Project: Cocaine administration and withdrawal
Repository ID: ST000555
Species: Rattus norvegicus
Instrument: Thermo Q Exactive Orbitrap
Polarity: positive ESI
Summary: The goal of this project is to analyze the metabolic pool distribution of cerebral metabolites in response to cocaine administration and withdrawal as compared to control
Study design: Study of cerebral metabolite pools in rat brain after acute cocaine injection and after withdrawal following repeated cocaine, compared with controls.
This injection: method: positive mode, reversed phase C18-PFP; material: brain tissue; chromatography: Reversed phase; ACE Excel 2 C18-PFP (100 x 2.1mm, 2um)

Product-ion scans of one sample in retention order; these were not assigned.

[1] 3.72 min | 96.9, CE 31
```
69.2		100
79.1		95
55.0		35
67.0		9
70.2		1
```

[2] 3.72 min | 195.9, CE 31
```
163.9		100
179.1		16
178.0		9
177.1		9
151.1		4
167.2		3
149.1		3
154.1		3
133.0		2
135.2		2
137.2		2
168.1		2
181.8		2
134.1		1
89.2		1
150.1		1
```

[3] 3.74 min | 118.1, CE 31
```
72.1		100
100.1		2
```

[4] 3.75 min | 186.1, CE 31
```
167.1		100
110.1		85
169.0		67
168.1		36
157.1		25
139.2		23
140.2		19
123.1		11
153.0		10
170.1		9
151.1		8
126.2		8
143.1		8
158.3		8
154.2		7
138.3		7
149.2		6
111.2		6
125.1		6
141.2		5
156.3		5
144.1		4
155.1		4
150.3		4
109.2		3
121.1		3
97.2		3
127.2		3
114.1		2
142.0		2
129.2		2
120.1		2
131.1		2
116.3		2
124.3		2
112.2		2
```

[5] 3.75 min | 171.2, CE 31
```
89.1		100
72.1		13
152.1		6
153.1		5
139.1		1
90.1		1
```

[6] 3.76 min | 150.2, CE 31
```
132.1		100
131.1		87
123.2		77
133.1		26
150.2		22
122.1		21
121.1		17
130.2		15
107.1		12
148.2		4
109.1		2
105.1		2
103.1		1
129.3		1
104.1		1
117.2		1
```

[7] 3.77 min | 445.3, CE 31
```
428.3		100
436.7		41
295.5		9
251.5		7
273.5		6
229.6		4
414.8		4
392.7		3
384.0		3
339.5		2
221.1		2
317.6		2
264.9		1
177.1		1
437.4		1
243.1		1
207.6		1
133.2		1
```

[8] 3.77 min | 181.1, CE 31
```
134.1		100
133.2		67
149.0		22
135.1		21
163.1		8
162.1		5
132.2		3
160.9		3
152.1		1
```

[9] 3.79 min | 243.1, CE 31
```
172.1		100
200.1		78
198.1		69
226.0		26
216.0		15
243.1		14
173.1		11
199.1		10
201.1		8
227.1		5
225.3		4
190.1		2
217.1		2
224.1		1
211.0		1
```

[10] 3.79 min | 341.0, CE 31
```
171.2		100
310.2		5
156.1		4
311.3		2
323.1		2
127.2		2
322.3		1
309.3		1
```

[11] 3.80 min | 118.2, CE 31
```
72.1		100
```

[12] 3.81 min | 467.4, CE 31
```
450.2		100
458.6		37
273.5		12
251.7		9
295.5		7
229.6		6
317.6		6
414.9		6
436.7		5
221.2		4
405.5		3
207.6		3
265.1		2
177.1		2
339.5		2
243.1		2
361.6		2
459.3		2
406.4		1
428.2		1
309.0		1
```

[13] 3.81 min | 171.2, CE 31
```
89.1		100
72.1		12
153.1		4
152.1		4
90.1		1
125.2		1
135.1		1
```

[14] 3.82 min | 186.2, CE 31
```
167.1		100
110.1		82
169.0		73
168.2		41
157.1		25
140.1		18
126.1		18
123.1		15
139.2		13
141.0		12
153.1		11
111.1		10
143.2		10
170.2		9
154.1		9
155.1		8
158.1		8
125.1		8
149.2		6
151.1		6
109.5		6
159.2		5
138.2		5
142.3		4
145.2		4
144.4		4
186.2		3
120.0		3
150.4		2
127.1		2
121.1		2
129.2		2
112.1		2
83.1		2
99.1		2
98.2		2
```

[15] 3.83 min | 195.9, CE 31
```
164.0		100
150.1		35
163.3		17
177.1		11
178.1		10
151.0		7
149.0		4
167.2		3
135.2		3
154.1		3
133.1		3
179.1		3
134.2		3
89.1		2
137.2		2
153.1		2
168.2		1
181.3		1
121.2		1
165.1		1
```

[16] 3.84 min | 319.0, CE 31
```
300.2		100
272.1		37
301.2		18
167.1		13
273.2		9
286.1		3
290.2		2
149.2		2
277.1		2
288.2		2
168.2		2
292.2		2
274.0		2
287.2		2
151.2		2
275.2		2
302.2		1
289.5		1
169.2		1
135.1		1
291.1		1
150.1		1
283.2		1
213.2		1
261.2		1
260.1		1
212.0		1
```

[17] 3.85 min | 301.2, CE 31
```
134.2		100
133.1		42
271.2		7
135.1		2
270.2		1
```

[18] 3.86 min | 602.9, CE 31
```
302.1		100
301.1		70
303.2		42
585.2		34
583.0		21
584.1		17
572.3		16
300.4		16
330.2		13
569.8		13
434.3		13
435.4		12
557.4		12
328.2		11
573.4		10
455.2		10
465.3		8
536.9		8
332.2		7
575.1		7
580.2		7
592.4		6
453.3		6
329.0		6
432.4		6
582.2		6
497.7		5
535.6		5
525.7		5
304.1		5
272.9		5
469.5		5
481.4		5
498.8		5
574.2		5
299.0		4
```

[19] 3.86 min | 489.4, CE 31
```
472.3		100
480.7		14
251.5		12
273.7		11
436.9		9
295.8		9
458.7		8
229.6		8
317.4		7
221.1		5
339.5		4
265.1		3
177.2		3
427.6		3
207.5		3
243.0		2
273.0		2
295.1		2
383.5		2
428.4		2
199.2		2
252.2		2
459.3		1
450.3		1
318.2		1
405.4		1
473.7		1
353.1		1
309.0		1
361.6		1
397.1		1
230.2		1
```

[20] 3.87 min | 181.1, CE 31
```
134.1		100
133.1		61
149.0		32
135.1		22
163.1		8
162.1		4
164.1		2
161.0		2
152.1		1
153.1		1
136.1		1
```

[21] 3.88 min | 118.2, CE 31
```
72.1		100
100.1		2
```

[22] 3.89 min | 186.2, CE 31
```
169.1		100
167.0		97
110.0		80
168.3		52
157.1		21
140.2		20
139.2		16
151.0		16
123.2		14
126.1		11
149.1		11
153.1		9
170.1		8
111.1		7
154.1		7
155.1		7
141.2		7
158.1		6
138.2		6
143.1		5
125.1		4
142.3		4
83.2		3
159.1		3
129.2		3
97.3		3
99.0		3
112.2		2
128.3		2
127.2		2
121.2		2
85.2		2
95.1		2
135.2		2
74.1		2
145.0		2
```

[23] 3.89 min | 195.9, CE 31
```
164.0		100
150.1		49
163.2		30
177.1		7
149.3		6
178.1		5
151.0		3
179.1		2
135.2		2
134.2		2
167.1		2
133.2		2
154.1		2
181.8		2
137.2		1
89.0		1
```

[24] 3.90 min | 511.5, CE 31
```
494.3		100
273.6		16
251.5		13
458.8		13
481.0		12
229.8		10
221.1		10
295.5		8
502.7		8
317.4		7
265.1		6
243.1		4
177.1		4
207.5		4
361.5		3
309.1		3
339.6		3
449.6		3
450.3		2
199.2		2
353.0		2
405.7		2
294.9		2
383.8		2
472.1		2
272.9		2
427.8		1
229.0		1
296.1		1
252.3		1
397.1		1
480.2		1
```

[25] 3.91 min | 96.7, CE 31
```
79.2		100
69.2		96
55.2		42
68.3		9
67.0		8
81.1		3
```

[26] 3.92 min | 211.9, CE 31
```
193.2		100
194.2		60
149.2		59
179.0		35
183.1		26
166.1		25
195.2		24
180.1		15
167.2		15
169.0		15
175.1		10
165.2		10
151.2		9
181.1		9
141.2		8
184.1		8
177.2		7
135.2		6
168.2		6
152.1		6
150.1		6
137.1		6
133.1		6
170.0		5
127.3		5
70.3		5
185.1		5
105.1		4
109.3		4
100.2		4
111.1		4
211.9		4
97.0		4
196.1		4
86.1		3
171.0		3
```

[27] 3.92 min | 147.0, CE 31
```
129.2		100
128.1		87
86.1		55
100.1		31
118.1		26
101.1		22
85.1		21
119.1		12
130.1		9
115.1		9
102.1		8
87.2		7
114.2		6
103.1		5
105.0		5
104.1		4
116.1		4
84.3		3
127.4		3
72.1		2
133.0		2
88.2		2
98.1		2
108.8		2
91.2		2
74.1		2
60.1		1
122.1		1
110.3		1
131.1		1
120.0		1
90.3		1
```

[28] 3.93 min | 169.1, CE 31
```
151.1		100
150.1		82
137.0		31
141.2		17
123.1		7
107.2		4
109.2		3
152.1		2
140.3		2
125.1		2
155.0		1
111.2		1
```

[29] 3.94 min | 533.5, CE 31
```
516.3		100
273.5		18
251.7		18
480.8		18
502.8		15
295.4		15
229.6		14
221.1		12
317.6		8
524.7		7
265.0		7
177.1		6
243.1		5
471.6		5
207.7		5
339.6		4
427.5		4
472.3		4
383.5		3
353.2		3
494.2		3
309.1		3
405.6		3
449.5		2
251.0		2
458.7		2
199.1		2
396.9		2
239.3		2
300.1		2
361.1		2
361.7		2
338.9		2
282.3		1
238.2		1
286.9		1
```

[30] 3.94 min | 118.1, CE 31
```
72.1		100
100.1		2
```

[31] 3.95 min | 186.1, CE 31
```
167.1		100
169.1		73
110.1		69
83.1		66
168.2		52
129.1		40
123.2		22
157.1		21
111.0		19
139.1		18
154.0		17
170.0		15
151.1		13
84.2		13
153.0		12
126.1		10
143.0		9
140.1		8
158.2		8
130.2		8
149.1		8
141.0		7
159.2		5
138.2		4
142.1		4
155.1		3
125.2		3
104.1		3
112.1		3
150.0		3
97.2		3
156.1		3
55.1		3
109.2		2
113.3		2
93.2		2
```

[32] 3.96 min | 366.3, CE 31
```
320.3		100
321.3		21
264.2		9
293.3		7
322.3		7
305.3		5
292.2		5
246.2		2
265.3		2
231.2		2
229.2		2
323.3		1
306.3		1
```

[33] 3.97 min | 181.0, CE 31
```
134.1		100
133.1		61
149.0		27
135.1		21
163.1		18
162.1		6
123.1		3
161.0		2
152.1		2
148.2		2
164.2		2
153.1		2
138.1		1
105.1		1
121.2		1
```

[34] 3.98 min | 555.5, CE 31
```
538.3		100
524.8		25
273.5		23
502.9		20
251.6		19
229.5		19
537.7		15
295.5		14
221.1		13
177.0		9
317.5		9
339.6		8
309.1		6
243.0		6
265.1		6
207.5		6
199.2		6
353.1		6
494.4		5
493.6		5
471.5		5
361.6		4
449.5		4
427.7		4
516.5		3
274.2		3
383.7		3
405.5		3
397.0		3
252.2		3
283.3		3
480.8		3
300.1		3
250.7		2
282.3		2
344.2		2
```

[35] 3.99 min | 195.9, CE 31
```
164.0		100
163.3		22
177.1		8
178.0		8
150.1		5
151.0		4
134.1		3
135.2		3
154.1		3
149.2		3
181.6		2
167.1		2
133.1		2
179.1		2
137.2		2
168.2		2
153.1		1
89.1		1
```

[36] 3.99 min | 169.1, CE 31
```
151.1		100
150.1		98
136.9		41
141.1		20
123.2		6
109.1		3
107.1		3
152.1		3
125.1		2
140.1		2
111.1		1
154.9		1
133.2		1
124.1		1
127.1		1
```

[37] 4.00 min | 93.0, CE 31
```
77.3		100
75.2		87
61.3		50
57.4		26
93.2		11
```

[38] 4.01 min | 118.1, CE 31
```
72.1		100
91.1		2
100.2		2
```

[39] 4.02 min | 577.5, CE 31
```
560.4		100
251.6		24
546.9		23
273.5		19
525.0		19
295.6		17
229.6		17
559.8		16
221.2		16
265.1		9
317.7		8
177.2		8
309.1		7
207.5		7
243.0		7
353.0		5
199.3		5
339.7		5
471.3		5
449.5		4
516.3		4
397.2		4
515.4		4
427.6		4
493.8		4
282.2		3
538.0		3
383.5		3
339.1		3
255.4		3
502.6		2
405.5		2
283.2		2
361.5		2
441.1		2
274.2		2
```

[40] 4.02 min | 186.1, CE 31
```
167.1		100
169.1		76
110.1		66
168.2		50
157.1		23
139.1		15
170.1		14
153.1		12
123.2		11
88.1		11
154.0		11
143.1		9
111.1		9
158.2		9
140.2		9
151.2		8
126.2		8
149.1		8
141.1		7
125.2		6
138.1		5
159.2		5
129.0		4
144.1		4
154.9		4
150.3		4
107.2		4
142.1		4
95.1		4
83.2		3
127.1		3
109.3		2
97.3		2
122.6		2
104.2		2
99.1		2
```
